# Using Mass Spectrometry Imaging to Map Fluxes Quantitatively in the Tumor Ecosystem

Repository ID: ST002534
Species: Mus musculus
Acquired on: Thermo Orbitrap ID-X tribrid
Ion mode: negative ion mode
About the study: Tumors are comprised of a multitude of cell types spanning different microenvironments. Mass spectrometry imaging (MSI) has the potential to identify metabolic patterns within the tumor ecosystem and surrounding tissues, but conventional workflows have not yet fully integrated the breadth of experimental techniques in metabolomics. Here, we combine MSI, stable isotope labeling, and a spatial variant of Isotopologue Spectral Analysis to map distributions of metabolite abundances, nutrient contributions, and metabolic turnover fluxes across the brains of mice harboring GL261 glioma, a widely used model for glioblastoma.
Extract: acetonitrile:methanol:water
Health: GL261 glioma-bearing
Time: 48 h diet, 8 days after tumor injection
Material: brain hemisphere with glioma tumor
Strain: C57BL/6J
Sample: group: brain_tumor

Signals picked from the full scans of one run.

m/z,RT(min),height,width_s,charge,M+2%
274.872,7.34,2.6e3,30,-,-
75.000,7.34,2.3e3,13,-,-
398.954,7.34,2.3e3,9,-,-
237.902,7.34,2.2e3,9,-,-
183.069,7.34,2.1e3,11,-,-
232.998,7.34,2.1e3,11,-,-
111.009,7.34,1.7e3,24,-,-
174.956,7.37,3.3e4,11,-,-
324.074,7.37,2.3e4,9,-,-
325.077,7.37,2.1e4,11,-,-
323.070,7.37,1.9e4,9,-,-
116.928,7.37,1.5e4,11,-,-
115.004,7.37,1.1e4,15,-,-
239.077,7.37,1.0e4,13,-,-
173.496,7.37,1.0e4,9,-,-
363.020,7.37,9.6e3,11,-,-
322.067,7.37,8.2e3,9,-,-
74.024,7.37,7.7e3,13,-,-
314.880,7.37,7.5e3,19,-,-
125.024,7.37,7.4e3,13,-,-
118.013,7.37,7.1e3,15,-,-
283.053,7.37,6.3e3,9,-,-
300.979,7.37,6.1e3,9,-,-
73.020,7.37,6.0e3,11,-,-
156.936,7.37,5.8e3,13,-,-
320.075,7.37,5.7e3,11,-,-
263.036,7.37,5.2e3,9,-,-
321.063,7.37,4.8e3,9,-,-
560.142,7.37,4.5e3,13,-,-
323.077,7.37,4.3e3,7,-,-
324.081,7.37,4.1e3,9,-,-
141.019,7.37,3.8e3,9,-,-
322.074,7.37,3.7e3,11,-,-
184.073,7.37,3.6e3,11,-,-
217.989,7.37,3.6e3,13,-,-
72.017,7.37,3.1e3,5,-,-
259.971,7.37,2.9e3,20,-,-
175.946,7.37,2.9e3,11,-,-
113.024,7.37,2.8e3,17,-,-
77.970,7.37,2.8e3,17,-,-
320.968,7.37,2.7e3,7,-,-
265.038,7.37,2.5e3,7,-,-
351.074,7.37,2.3e3,13,-,-
366.109,7.37,2.2e3,7,-,-
136.018,7.37,2.0e3,11,-,-
97.029,7.37,2.0e3,22,-,-
259.022,7.40,3.0e4,11,1,-
163.025,7.40,2.1e4,11,-,-
262.033,7.40,1.4e4,9,-,-
359.120,7.40,1.2e4,11,1,-
126.905,7.40,9.6e3,15,-,-
264.039,7.40,8.7e3,11,-,-
173.494,7.40,7.9e3,22,-,-
278.981,7.40,7.2e3,13,-,-
124.007,7.40,7.1e3,20,-,-
367.105,7.40,6.1e3,9,-,-
85.029,7.40,5.1e3,19,-,-
93.019,7.40,3.6e3,13,-,-
395.064,7.40,3.2e3,9,-,-
117.019,7.40,3.1e3,20,-,-
150.059,7.40,3.0e3,19,-,-
74.991,7.40,2.7e3,17,-,-
136.043,7.40,2.2e3,9,-,-
365.140,7.40,2.0e3,7,-,-
105.066,7.40,1.8e3,47,-,-
234.914,7.43,2.2e4,21,-,-
194.906,7.43,1.9e4,9,-,-
299.015,7.43,1.2e4,13,-,-
78.961,7.43,1.1e4,7,-,-
201.038,7.43,8.1e3,13,-,-
78.961,7.43,8.0e3,7,-,-
105.936,7.43,4.4e3,15,-,-
99.009,7.43,3.7e3,7,-,-
283.030,7.43,3.1e3,9,-,-
139.043,7.43,2.8e3,11,-,-
355.011,7.43,2.7e3,9,-,-
235.913,7.43,2.7e3,17,-,-
267.058,7.43,2.6e3,7,-,-
297.956,7.43,2.5e3,17,-,-
221.012,7.43,2.5e3,11,-,-
213.035,7.43,2.2e3,23,-,-
317.975,7.43,1.9e3,9,-,-
342.056,7.43,1.9e3,13,-,-
239.998,7.43,1.7e3,13,-,-
116.928,7.46,3.0e4,6,-,-
207.014,7.46,2.1e4,9,-,-
166.054,7.46,9.3e3,13,-,-
149.009,7.46,8.4e3,6,-,-
253.057,7.46,7.8e3,11,-,-
172.958,7.46,5.8e3,13,-,-
361.007,7.46,3.7e3,11,-,-
125.900,7.46,2.9e3,20,-,-
241.001,7.46,2.7e3,11,-,-
450.069,7.46,2.3e3,9,-,-
107.934,7.46,2.1e3,17,-,-
318.978,7.46,2.0e3,9,-,-
135.030,7.50,2.9e4,26,1,9
93.001,7.50,2.2e4,7,-,-
453.081,7.50,7.9e3,11,-,-
99.926,7.50,7.1e3,9,-,-
154.062,7.50,6.6e3,17,-,-
75.962,7.50,6.4e3,9,-,-
189.052,7.50,6.2e3,11,-,-
100.986,7.50,5.9e3,11,-,-
174.041,7.50,5.6e3,17,-,-
454.084,7.50,5.3e3,11,-,-
452.078,7.50,5.2e3,11,-,-
451.073,7.50,4.5e3,11,-,-
312.891,7.50,4.3e3,28,-,-
276.895,7.50,4.1e3,21,-,-
193.065,7.50,3.5e3,9,-,-
209.049,7.50,3.5e3,11,-,-
74.025,7.50,3.0e3,9,-,-
194.068,7.50,1.8e3,8,-,-
252.924,7.53,1.2e4,21,-,-
134.047,7.53,1.0e4,11,-,-
242.052,7.53,8.4e3,12,-,-
92.022,7.53,6.4e3,17,-,-
123.902,7.53,5.8e3,11,-,-
191.020,7.53,3.8e3,13,-,-
192.062,7.53,2.9e3,9,-,-
356.861,7.53,2.5e3,22,-,-
196.928,7.53,1.9e3,10,-,-
194.906,7.56,3.8e4,8,-,-
180.061,7.56,2.8e4,8,-,-
178.054,7.56,1.5e4,10,-,-
193.035,7.56,9.4e3,15,-,-
88.040,7.56,7.5e3,24,-,-
177.051,7.56,6.6e3,8,-,-
172.001,7.56,6.3e3,10,-,-
176.047,7.56,4.7e3,8,-,-
293.047,7.56,4.0e3,10,-,-
121.041,7.56,3.9e3,22,-,-
102.056,7.56,3.4e3,10,-,-
118.951,7.56,3.4e3,17,-,-
149.056,7.56,3.3e3,19,-,-
151.062,7.56,3.3e3,8,-,-
107.934,7.56,3.0e3,12,-,-
180.952,7.56,2.9e3,10,-,-
136.962,7.56,2.8e3,10,-,-
179.019,7.56,2.8e3,10,-,-
145.014,7.56,2.6e3,36,-,-
170.997,7.56,2.5e3,17,-,-
135.040,7.56,2.5e3,12,-,-
114.934,7.56,2.3e3,28,-,-
166.957,7.56,2.3e3,8,-,-
175.044,7.56,2.3e3,10,-,-
96.009,7.56,2.2e3,26,-,-
96.985,7.56,2.0e3,10,-,-
148.052,7.56,1.8e3,19,-,-
136.054,7.56,1.8e3,12,-,-
310.090,7.56,1.8e3,51,-,-
168.991,7.56,1.7e3,8,-,-
231.135,7.59,1.5e4,10,1,-
76.969,7.59,1.4e4,17,-,-
241.012,7.59,1.4e4,10,-,-
296.057,7.59,9.6e3,12,-,-
291.040,7.59,5.5e3,10,-,-
157.123,7.59,5.3e3,32,-,-
294.050,7.59,4.9e3,10,-,-
93.019,7.59,4.4e3,15,-,-
330.902,7.59,4.0e3,23,-,-
295.053,7.59,3.9e3,10,-,-
178.051,7.59,3.5e3,21,-,-
292.043,7.59,3.0e3,10,-,-
158.944,7.59,3.0e3,17,-,-
311.093,7.59,2.6e3,49,-,-
289.033,7.59,2.4e3,10,-,-
314.890,7.59,2.2e3,22,-,-
124.040,7.59,2.0e3,44,-,-
82.030,7.59,1.9e3,32,-,-
238.910,7.59,1.8e3,10,-,-
205.035,7.59,1.7e3,25,-,-
255.233,7.62,2.9e4,52,-,-
91.021,7.62,2.4e4,26,-,-
283.264,7.62,1.6e4,48,-,-
221.060,7.62,1.3e4,12,-,-
221.030,7.62,1.0e4,12,-,-
224.070,7.62,7.1e3,10,-,-
327.070,7.62,6.9e3,12,-,-
222.064,7.62,5.0e3,12,-,-
223.067,7.62,3.5e3,12,-,-
266.088,7.62,3.4e3,12,-,-
147.030,7.62,3.0e3,31,-,-
276.980,7.62,2.3e3,10,-,-
325.064,7.62,2.0e3,12,-,-
324.060,7.62,2.0e3,8,-,-
593.049,7.62,2.0e3,12,-,-
319.037,7.62,1.7e3,12,-,-
571.068,7.66,3.3e4,12,1,28
576.085,7.66,2.0e4,12,-,-
577.088,7.66,1.7e4,13,-,-
578.091,7.66,1.7e4,12,-,-
579.095,7.66,1.7e4,12,1,-
574.078,7.66,1.4e4,12,-,-
575.081,7.66,1.3e4,12,-,-
568.058,7.66,1.1e4,13,-,-
570.064,7.66,9.8e3,13,-,-
569.061,7.66,9.0e3,12,-,-
191.020,7.66,6.8e3,8,-,-
565.048,7.66,5.5e3,13,-,-
567.054,7.66,5.0e3,12,-,-
566.051,7.66,4.1e3,12,-,-
173.009,7.66,2.7e3,13,-,-
131.035,7.66,2.4e3,12,-,-
149.045,7.66,2.4e3,10,-,-
91.050,7.66,2.2e3,50,-,-
159.965,7.66,2.1e3,25,-,-
285.030,7.66,1.8e3,12,-,-
179.020,7.69,1.1e4,12,-,-
99.926,7.69,1.1e4,21,-,-
123.902,7.69,7.1e3,19,-,-
75.009,7.69,5.1e3,10,-,-
130.087,7.69,4.4e3,23,-,-
118.918,7.69,4.3e3,27,-,-
102.056,7.69,3.7e3,15,-,-
74.025,7.69,2.9e3,21,-,-
87.003,7.69,2.9e3,25,-,-
117.019,7.69,2.6e3,12,-,-
93.009,7.69,2.3e3,48,-,-
161.009,7.69,2.3e3,12,-,-
367.059,7.72,8.7e3,6,-,-
83.025,7.72,6.8e3,25,-,-
98.025,7.72,4.7e3,34,-,-
125.900,7.72,3.1e3,13,-,-
467.051,7.72,2.1e3,8,-,-
366.064,7.75,3.6e4,12,-,-
370.077,7.75,3.1e4,10,-,-
174.957,7.75,2.7e4,19,-,-
365.061,7.75,2.6e4,10,-,-
371.081,7.75,1.6e4,10,1,-
384.033,7.75,1.5e4,10,1,7
460.028,7.75,7.1e3,12,-,-
389.049,7.75,6.4e3,12,1,-
440.028,7.75,6.1e3,8,-,-
121.041,7.75,4.6e3,40,-,-
465.045,7.75,3.9e3,10,1,-
730.127,7.75,3.7e3,8,1,-
482.010,7.75,3.6e3,12,-,-
80.965,7.75,3.4e3,66,-,-
445.045,7.75,3.1e3,8,-,-
391.056,7.75,2.9e3,10,-,-
406.014,7.75,2.9e3,13,-,-
282.084,7.75,2.0e3,8,-,-
388.046,7.75,1.9e3,10,-,-
129.056,7.75,1.9e3,15,-,-
392.059,7.75,1.8e3,10,-,-
519.995,7.75,1.8e3,8,-,-
184.033,7.75,1.7e3,12,-,-
103.039,7.78,3.8e4,17,-,-
149.007,7.82,3.2e4,10,-,-
93.001,7.82,2.8e4,8,-,-
154.947,7.82,2.3e4,23,-,-
85.030,7.82,4.5e3,13,-,-
252.983,7.82,4.4e3,14,-,-
429.095,7.82,2.0e3,10,-,-
430.097,7.82,1.9e3,13,-,-
133.014,7.85,3.5e4,17,-,-
150.012,7.85,1.7e4,10,-,-
166.054,7.85,1.5e4,23,1,4
87.009,7.85,7.3e3,29,-,-
75.009,7.85,6.5e3,27,-,-
88.988,7.85,6.0e3,8,-,-
151.013,7.85,4.6e3,10,-,-
116.035,7.85,3.0e3,50,-,-
171.139,7.85,2.3e3,53,-,-
253.217,7.85,2.2e3,57,-,-
80.975,7.85,2.2e3,36,-,-
96.009,7.85,2.2e3,21,-,-
154.062,7.88,1.1e4,23,-,-
174.947,7.88,9.5e3,19,-,-
179.057,7.88,4.5e3,36,-,-
178.051,7.88,4.3e3,17,-,-
194.940,7.88,4.0e3,10,-,-
402.995,7.88,3.3e3,12,-,-
356.999,7.88,3.2e3,12,-,-
262.033,7.88,3.1e3,10,-,-
158.944,7.88,2.9e3,19,-,-
179.058,7.88,2.8e3,21,-,-
136.962,7.88,2.7e3,17,-,-
265.020,7.88,2.4e3,8,-,-
160.949,7.88,2.2e3,25,-,-
411.022,7.88,2.1e3,12,-,-
330.960,7.88,2.0e3,14,-,-
170.991,7.88,1.9e3,10,-,-
265.043,7.91,1.6e4,12,-,-
241.060,7.91,1.3e4,13,-,-
282.112,7.91,1.2e4,10,-,-
284.119,7.91,8.5e3,10,-,-
281.109,7.91,7.8e3,10,-,-
280.105,7.91,7.1e3,10,-,-
285.122,7.91,5.7e3,10,-,-
281.004,7.91,4.9e3,21,-,-
279.102,7.91,4.4e3,10,-,-
279.036,7.91,3.6e3,10,-,-
129.019,7.91,3.4e3,48,-,-
188.939,7.91,3.3e3,19,-,-
264.039,7.91,3.0e3,10,-,-
173.957,7.91,2.9e3,10,-,-
116.072,7.91,2.9e3,63,-,-
121.029,7.91,2.9e3,63,-,-
78.967,7.91,2.6e3,29,-,-
278.099,7.91,2.5e3,10,-,-
112.986,7.94,1.5e4,128,-,-
283.115,7.94,1.1e4,10,-,-
100.986,7.94,1.0e4,35,-,-
209.030,7.94,7.7e3,27,-,-
96.960,7.94,5.1e3,13,-,-
337.000,7.94,4.3e3,17,-,-
122.967,7.94,3.9e3,21,-,-
148.040,7.94,3.6e3,48,-,-
91.040,7.94,3.0e3,46,-,-
125.900,7.94,2.9e3,19,-,-
165.040,7.94,2.4e3,17,-,-
236.953,7.94,2.4e3,21,-,-
115.040,7.94,2.4e3,23,-,-
198.954,7.94,2.2e3,36,-,-
202.079,7.94,1.8e3,42,-,-
100.040,7.94,1.8e3,40,-,-
254.015,7.94,1.7e3,12,-,-
263.042,7.94,1.7e3,15,-,-
96.977,7.98,9.5e3,50,-,-
272.883,7.98,5.0e3,19,-,-
156.944,7.98,3.5e3,37,-,-
172.956,7.98,2.6e3,19,-,-
261.073,7.98,2.1e3,8,-,-
192.911,7.98,2.1e3,17,-,-
97.041,7.98,1.9e3,59,-,-
172.958,8.01,3.3e4,19,-,-
154.947,8.01,3.0e4,12,-,-
511.006,8.01,2.3e4,10,1,-
235.954,8.01,2.2e4,21,-,-
166.054,8.01,1.5e4,10,-,-
99.926,8.01,1.5e4,10,-,-
95.980,8.01,1.4e4,48,-,-
184.986,8.01,1.2e4,8,-,-
513.012,8.01,7.9e3,10,1,-
83.025,8.01,6.8e3,21,-,-
117.929,8.01,5.8e3,42,-,-
527.958,8.01,5.2e3,10,-,-
256.236,8.01,5.2e3,55,-,-
527.971,8.01,4.7e3,10,-,-
98.025,8.01,4.6e3,69,-,-
265.973,8.01,4.5e3,10,-,-
99.020,8.01,4.0e3,49,-,-
102.056,8.01,4.0e3,23,-,-
510.002,8.01,3.6e3,13,-,-
262.963,8.01,3.2e3,11,-,-
532.987,8.01,3.2e3,10,-,-
74.025,8.01,3.1e3,29,-,-
426.022,8.01,3.1e3,11,-,-
508.998,8.01,3.1e3,12,-,-
147.030,8.01,3.0e3,11,-,-
515.019,8.01,2.8e3,8,-,-
313.931,8.01,2.7e3,17,-,-
532.975,8.01,2.5e3,8,-,-
747.084,8.01,2.5e3,10,-,-
162.982,8.01,2.4e3,101,-,-
549.954,8.01,2.2e3,8,-,-
252.491,8.01,2.1e3,8,-,-
143.916,8.01,2.0e3,23,-,-
227.202,8.01,1.9e3,46,-,-
176.044,8.01,1.9e3,15,-,-
243.062,8.01,1.9e3,8,-,-
101.061,8.01,1.8e3,53,-,-
199.170,8.01,1.8e3,59,-,-
187.996,8.04,3.3e4,8,-,-
93.001,8.04,3.0e4,11,-,-
78.958,8.04,2.6e4,13,-,-
112.052,8.04,2.0e4,46,1,-
126.905,8.04,1.7e4,50,-,-
128.035,8.04,1.6e4,50,-,-
90.028,8.04,1.3e4,57,-,-
293.176,8.04,8.5e3,46,1,-
75.962,8.04,8.2e3,31,-,-
105.936,8.04,7.9e3,40,-,-
92.022,8.04,7.0e3,36,-,-
195.906,8.04,5.6e3,40,-,-
166.957,8.04,5.5e3,25,-,-
270.812,8.04,5.3e3,48,-,-
232.925,8.04,5.1e3,15,-,-
144.975,8.04,5.0e3,44,-,-
237.125,8.04,4.9e3,46,-,-
281.249,8.04,4.5e3,48,-,-
178.051,8.04,4.2e3,23,-,-
130.087,8.04,4.1e3,25,-,-
247.057,8.04,3.6e3,8,-,-
87.003,8.04,3.0e3,23,-,-
284.268,8.04,3.0e3,48,-,-
173.957,8.04,2.9e3,10,-,-
190.036,8.04,2.7e3,8,-,-
146.046,8.04,2.7e3,15,-,-
155.947,8.04,2.6e3,23,-,-
203.104,8.04,2.4e3,8,-,-
113.036,8.04,2.2e3,23,-,-
229.047,8.04,2.1e3,6,-,-
116.959,8.04,2.1e3,23,-,-
742.068,8.04,1.9e3,8,-,-
224.916,8.04,1.8e3,19,-,-
236.024,8.07,8.9e3,10,-,-
